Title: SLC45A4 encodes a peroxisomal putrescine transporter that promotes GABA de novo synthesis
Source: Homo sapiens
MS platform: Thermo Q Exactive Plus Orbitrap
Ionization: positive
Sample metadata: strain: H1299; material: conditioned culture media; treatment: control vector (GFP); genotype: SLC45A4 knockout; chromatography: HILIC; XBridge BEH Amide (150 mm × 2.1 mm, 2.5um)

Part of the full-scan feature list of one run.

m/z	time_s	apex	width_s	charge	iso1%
177.038	762	6.2e4	170	-	-
182.032	762	4.6e4	42	-	-
157.975	764	6.0e4	91	-	-
173.078	765	1.9e5	206	-	-
134.118	765	5.0e4	94	-	-
433.284	765	4.2e4	36	-	-
208.118	766	4.2e4	19	-	-
198.113	769	4.3e4	15	-	-
503.330	769	4.5e4	7	-	-
414.270	769	4.5e4	34	-	-
262.982	769	6.5e4	43	-	-
429.276	770	4.2e4	5	-	-
222.005	771	1.1e5	67	-	-
233.100	771	8.6e4	198	-	-
143.118	771	7.1e4	413	-	-
150.113	771	4.4e4	84	-	-
338.108	771	4.3e4	21	-	-
248.170	771	4.2e4	44	-	-
115.123	772	5.6e4	218	-	-
261.131	772	4.4e4	36	-	-
371.252	773	4.4e4	16	-	-
241.050	774	1.2e5	45	-	-
154.123	774	4.1e4	4	-	-
247.004	774	5.1e4	35	-	-
206.028	774	4.2e4	18	-	-
87.067	775	5.8e4	160	-	-
200.023	775	1.3e5	46	-	-
167.049	776	6.2e4	48	-	-
206.078	776	4.6e4	31	-	-
219.110	776	1.3e5	57	-	-
280.954	776	7.3e4	48	-	-
237.134	776	4.2e4	24	-	-
231.084	777	9.0e4	214	-	-
241.148	777	4.4e4	45	-	-
213.160	777	4.1e4	123	-	-
166.052	777	4.7e4	33	-	-
240.884	777	4.2e4	3	-	-
75.101	779	4.6e4	30	-	-
176.997	780	6.2e4	42	-	-
103.039	780	4.2e4	28	-	-
76.076	780	4.2e4	28	-	-
184.889	782	8.9e4	61	-	-
110.072	782	5.0e4	50	-	-
184.046	783	5.3e4	32	-	-
157.170	784	4.8e4	51	-	-
93.022	784	4.2e4	56	-	-
371.252	785	4.2e4	17	-	-
187.058	785	2.1e5	370	-	-
186.996	785	6.5e4	54	-	-
240.108	785	5.0e4	15	-	-
342.177	785	4.4e4	17	-	-
258.103	785	4.2e4	13	-	-
111.067	786	6.2e4	522	-	-
584.356	786	4.6e4	14	-	-
252.171	786	5.6e4	216	-	-
244.166	786	4.8e4	41	-	-
204.123	786	5.3e4	27	-	-
302.196	786	4.8e4	40	-	-
298.150	786	4.8e4	70	-	-
327.201	786	4.4e4	12	-	-
120.102	787	4.9e4	59	-	-
237.134	787	4.8e4	63	-	-
433.284	787	4.4e4	4	-	-
139.087	787	4.3e4	17	-	-
210.097	788	5.5e4	75	-	-
112.076	788	4.3e4	5	-	-
162.113	788	4.2e4	28	-	-
201.037	789	4.3e4	11	-	-
150.076	790	5.2e4	73	-	-
97.065	790	4.6e4	32	-	-
200.989	790	5.3e4	17	-	-
178.073	790	4.5e4	31	-	-
250.025	791	5.8e4	155	-	-
564.360	792	5.1e4	61	-	-
142.086	792	4.6e4	11	-	-
134.967	793	1.1e5	229	-	-
158.067	793	5.6e4	84	-	-
89.054	794	5.4e4	427	-	-
117.030	794	4.1e4	12	-	-
250.058	794	4.9e4	51	-	-
157.050	795	5.0e4	83	-	-
153.103	795	4.3e4	20	-	-
206.103	795	4.3e4	13	-	-
257.933	795	1.1e5	16	-	-
224.149	795	4.6e4	101	-	-
262.888	795	4.6e4	5	-	-
153.077	795	4.4e4	68	-	-
227.212	795	4.1e4	12	-	-
210.113	796	5.6e4	165	-	-
228.123	796	5.0e4	62	-	-
262.165	796	4.2e4	17	-	-
284.185	796	5.4e4	140	-	-
327.201	796	4.2e4	12	-	-
120.066	796	5.6e4	108	-	-
256.264	796	4.9e4	14	-	-
153.091	797	4.3e4	4	-	-
197.128	797	4.2e4	86	-	-
168.066	797	4.2e4	12	-	-
240.131	797	5.4e4	158	-	-
184.118	797	4.7e4	74	-	-
241.148	798	4.9e4	5	-	-
167.107	798	4.6e4	131	-	-
146.093	798	5.6e4	69	-	-
302.269	798	4.5e4	61	-	-
276.196	798	4.1e4	3	-	-
148.061	799	4.5e4	10	-	-
200.201	799	4.1e4	5	-	-
130.050	799	6.1e4	79	-	-
131.057	800	4.2e4	4	-	-
131.082	801	4.9e4	121	-	-
227.089	801	4.5e4	41	-	-
338.108	801	4.4e4	9	-	-
112.076	801	5.1e4	49	-	-
392.265	802	6.8e4	78	-	-
191.092	802	4.3e4	10	-	-
114.067	802	5.2e4	175	-	-
371.252	802	4.9e4	5	-	-
243.064	802	4.3e4	16	-	-
205.033	802	4.2e4	4	-	-
132.066	802	4.2e4	16	-	-
451.288	802	4.1e4	7	-	-
179.128	802	4.1e4	15	-	-
212.128	802	4.9e4	21	-	-
540.331	802	4.2e4	3	-	-
503.330	803	4.8e4	28	-	-
205.143	803	4.4e4	73	-	-
328.212	804	4.5e4	43	-	-
142.939	804	1.0e5	31	-	-
272.259	804	4.3e4	7	-	-
158.056	804	4.2e4	22	-	-
287.100	804	4.4e4	11	-	-
222.062	805	1.1e5	36	-	-
175.108	805	5.4e4	140	-	-
253.044	805	4.9e4	29	-	-
344.207	805	4.4e4	25	-	-
198.185	805	4.6e4	96	-	-
197.128	806	4.4e4	24	-	-
212.128	806	4.2e4	9	-	-
503.330	807	4.3e4	2	-	-
350.327	807	4.1e4	6	-	-
169.086	808	4.6e4	11	-	-
208.118	808	5.0e4	56	-	-
179.128	808	4.1e4	6	-	-
174.149	809	5.4e4	155	-	-
206.129	810	4.1e4	12	-	-
270.279	810	4.5e4	7	-	-
183.113	810	4.5e4	34	-	-
264.144	810	4.2e4	11	-	-
153.091	811	4.1e4	6	-	-
262.165	812	4.3e4	15	-	-
222.149	812	4.7e4	273	-	-
276.196	812	4.5e4	30	-	-
338.108	813	4.2e4	20	-	-
143.082	813	4.5e4	133	-	-
433.284	813	4.3e4	21	-	-
228.150	813	4.2e4	43	-	-
278.212	814	5.3e4	86	-	-
227.176	815	5.0e4	127	-	-
226.165	815	4.4e4	5	-	-
194.147	816	5.9e4	544	-	-
160.062	816	5.9e4	170	-	-
296.171	816	4.5e4	13	-	-
414.270	817	4.6e4	11	-	-
244.227	817	4.9e4	93	-	-
139.087	817	4.3e4	25	-	-
310.222	818	4.4e4	8	-	-
503.330	818	4.4e4	9	-	-
146.093	818	4.1e4	6	-	-
240.884	818	4.4e4	11	-	-
264.144	818	4.3e4	5	-	-
120.102	820	4.5e4	9	-	-
724.469	820	4.3e4	12	-	-
191.092	821	4.2e4	20	-	-
371.252	821	4.2e4	5	-	-
206.129	822	4.3e4	7	-	-
101.060	822	5.0e4	144	-	-
113.054	822	4.4e4	6	-	-
262.165	822	4.2e4	8	-	-
214.984	824	1.1e5	142	-	-
154.123	825	4.8e4	138	-	-
181.134	825	5.1e4	151	-	-
175.119	826	4.4e4	14	-	-
206.129	827	4.4e4	10	-	-
142.086	827	4.2e4	19	-	-
230.917	828	4.7e4	21	-	-
183.077	828	4.3e4	62	-	-
227.212	828	4.1e4	36	-	-
246.170	828	4.2e4	10	-	-
371.252	829	4.7e4	4	-	-
200.968	829	6.9e4	148	-	-
186.953	829	6.1e4	199	-	-
179.118	829	5.9e4	144	-	-
414.270	829	4.1e4	4	-	-
87.067	830	4.7e4	8	-	-
97.065	830	4.5e4	57	-	-
256.264	831	4.7e4	36	-	-
309.217	831	4.6e4	42	-	-
429.275	831	4.5e4	9	-	-
228.159	831	4.2e4	3	-	-
183.113	831	4.2e4	4	-	-
446.260	831	4.2e4	5	-	-
212.128	832	4.4e4	18	-	-
233.079	833	1.0e5	351	-	-
380.255	833	4.2e4	5	-	-
120.102	833	4.4e4	19	-	-
153.091	833	4.3e4	8	-	-
262.165	835	4.4e4	10	-	-
204.123	835	4.2e4	12	-	-
197.128	835	4.9e4	44	-	-
185.165	835	4.7e4	78	-	-
153.103	836	4.8e4	74	-	-
179.128	836	4.4e4	7	-	-
178.073	836	4.4e4	4	-	-
247.004	836	4.3e4	10	-	-
206.078	836	4.1e4	6	-	-
226.034	836	8.4e4	157	-	-
366.140	836	4.8e4	127	-	-
296.101	836	4.6e4	36	-	-
327.201	836	4.5e4	10	-	-
309.217	836	4.2e4	9	-	-
156.949	836	4.6e4	11	-	-
197.968	836	4.5e4	7	-	-
158.067	836	4.3e4	11	-	-
243.064	837	4.5e4	64	-	-
503.330	838	4.8e4	21	-	-
328.212	840	4.2e4	9	-	-
150.113	840	4.6e4	101	-	-
338.108	841	4.4e4	32	-	-
280.175	841	4.2e4	13	-	-
115.095	842	4.2e4	73	-	-
371.252	843	5.2e4	9	-	-
296.101	845	4.2e4	58	-	-
178.072	846	4.2e4	24	-	-
302.196	847	4.9e4	40	-	-
433.284	847	4.2e4	61	-	-
192.138	847	4.3e4	7	-	-
309.217	848	4.7e4	54	-	-
151.087	848	4.6e4	178	-	-
191.092	848	4.2e4	12	-	-
438.379	848	4.1e4	3	-	-
147.113	849	4.6e4	34	-	-
371.252	852	4.3e4	8	-	-
169.002	852	4.2e4	12	-	-
216.979	852	4.6e4	50	-	-
296.171	852	4.3e4	6	-	-
237.134	852	4.2e4	9	-	-
302.196	854	4.6e4	63	-	-
503.330	856	5.3e4	5	-	-
341.252	857	4.2e4	6	-	-
166.052	857	4.4e4	13	-	-
205.143	862	5.3e4	126	-	-
179.128	864	4.4e4	21	-	-
327.201	868	4.3e4	35	-	-
310.222	869	4.2e4	38	-	-
247.227	870	5.2e4	179	-	-
230.248	873	6.2e4	461	-	-
197.968	876	5.3e4	84	-	-
266.174	876	4.1e4	29	-	-
227.212	876	4.1e4	29	-	-
230.917	877	5.3e4	100	-	-
371.252	878	4.7e4	11	-	-
237.134	881	4.3e4	36	-	-
399.178	882	5.5e4	87	-	-
414.270	883	4.8e4	76	-	-
278.212	884	4.3e4	46	-	-
156.949	885	4.4e4	38	-	-
473.301	885	4.1e4	2	-	-
338.108	885	4.7e4	44	-	-
451.288	885	4.5e4	3	-	-
241.148	885	4.1e4	19	-	-
198.186	886	4.3e4	42	-	-
420.280	887	6.1e4	77	-	-
168.946	887	4.1e4	31	-	-
392.265	888	4.2e4	24	-	-
451.288	890	4.2e4	3	-	-
119.086	893	6.5e4	389	-	-
451.289	895	4.7e4	2	-	-
262.982	897	4.2e4	10	-	-
215.125	899	4.8e4	84	-	-
124.097	901	4.1e4	5	-	-
392.265	902	4.2e4	11	-	-
228.150	902	4.2e4	27	-	-
401.207	902	1.2e5	100	-	-
395.239	902	4.4e4	5	-	-
253.045	905	4.5e4	115	-	-
310.222	905	4.1e4	40	-	-
178.134	907	4.6e4	97	-	-
264.144	907	4.4e4	22	-	-
183.113	907	4.2e4	10	-	-
182.139	909	4.1e4	4	-	-
197.090	911	7.8e4	131	-	-
240.884	912	5.3e4	104	-	-
213.160	913	4.6e4	145	-	-
724.469	914	4.4e4	14	-	-
185.165	918	4.3e4	34	-	-
473.301	918	4.1e4	3	-	-
399.178	921	4.2e4	3	-	-
495.315	921	4.1e4	4	-	-
650.396	924	4.9e4	18	-	-
241.148	924	4.2e4	10	-	-
153.077	925	4.2e4	17	-	-
227.176	925	4.2e4	39	-	-
309.218	926	4.2e4	16	-	-
400.254	926	4.2e4	7	-	-
178.123	926	1.9e5	150	-	-
420.280	926	5.7e4	23	-	-
584.357	926	5.4e4	16	-	-
540.331	926	5.0e4	10	-	-
474.291	926	8.3e4	172	-	-
168.946	926	4.8e4	27	-	-
162.113	926	4.2e4	12	-	-
335.182	928	6.3e4	107	-	-
628.383	928	4.2e4	4	-	-
101.060	928	4.1e4	5	-	-
429.275	929	7.4e4	42	-	-
302.196	929	4.3e4	16	-	-
139.087	929	4.2e4	50	-	-
144.928	930	9.6e4	87	-	-
415.780	930	5.4e4	7	-	-
495.315	930	4.9e4	9	-	-
433.284	930	4.5e4	42	-	-
451.289	930	6.5e4	43	-	-
281.159	931	4.1e4	7	-	-
177.038	931	6.3e4	45	-	-
407.262	931	5.6e4	16	-	-
368.255	933	5.0e4	17	-	-
437.793	933	4.3e4	16	-	-
328.212	934	4.3e4	5	-	-
342.177	934	5.8e4	26	-	-
504.302	934	4.7e4	27	-	-
199.999	935	8.2e4	19	-	-
213.153	935	6.2e4	600	-	-
372.223	935	1.7e5	149	-	-
104.993	935	1.7e5	140	-	-
267.144	935	6.6e4	152	-	-
222.055	935	5.7e4	41	-	-
261.131	935	5.3e4	29	-	-
415.779	935	4.7e4	4	-	-
328.197	935	2.1e5	162	-	-
358.208	935	1.8e5	65	-	-
104.107	935	1.3e5	123	-	-
402.234	935	1.0e5	33	-	-
262.982	935	8.0e4	24	-	-
247.004	936	1.4e5	22	-	-
416.249	936	1.3e5	149	-	-
222.005	936	1.1e5	24	-	-
241.050	936	1.1e5	24	-	-
460.276	936	8.8e4	33	-	-
206.078	936	8.2e4	34	-	-
281.159	936	5.5e4	39	-	-
180.979	936	4.3e4	10	-	-
115.123	936	4.2e4	13	-	-
200.023	936	1.4e5	21	-	-
124.024	936	4.2e4	13	-	-
157.170	937	5.5e4	107	-	-
257.933	937	5.0e4	19	-	-
120.091	937	4.8e4	7	-	-
140.002	937	1.2e5	28	-	-
284.134	937	5.1e4	24	-	-
329.007	937	5.1e4	17	-	-
448.276	937	4.2e4	4	-	-
203.223	938	5.2e4	8	-	-
206.028	938	1.1e5	24	-	-
186.996	938	8.7e4	32	-	-
117.066	938	6.5e4	333	-	-
111.017	938	5.3e4	29	-	-
150.113	938	5.2e4	50	-	-
120.102	938	5.2e4	38	-	-
182.032	938	4.7e4	13	-	-
219.110	938	1.4e5	31	-	-
146.165	938	9.6e4	13	-	-
139.012	938	8.4e4	21	-	-
157.084	938	4.5e4	30	-	-
131.082	939	5.7e4	123	-	-
166.055	939	4.5e4	9	-	-
162.113	940	5.2e4	34	-	-
258.103	940	5.0e4	27	-	-
225.072	940	1.6e5	26	-	-
113.108	940	1.6e5	593	-	-
184.046	940	1.4e5	19	-	-
183.062	940	7.6e4	20	-	-
222.113	940	6.5e4	228	-	-
134.118	940	5.8e4	135	-	-
205.033	940	4.9e4	38	-	-
253.128	940	1.7e5	60	-	-
386.239	940	7.8e4	160	-	-
244.166	940	7.8e4	36	-	-
87.067	940	6.2e4	33	-	-
300.646	940	5.1e4	11	-	-
175.001	941	1.8e5	29	-	-
176.997	941	7.0e4	30	-	-
173.129	941	6.5e4	49	-	-
473.302	941	6.4e4	23	-	-
200.989	941	6.0e4	66	-	-
222.170	941	4.2e4	4	-	-
127.087	941	1.3e5	532	-	-
156.949	941	6.5e4	27	-	-
446.260	941	5.8e4	36	-	-
236.149	941	4.3e4	13	-	-
103.039	942	7.2e4	139	-	-
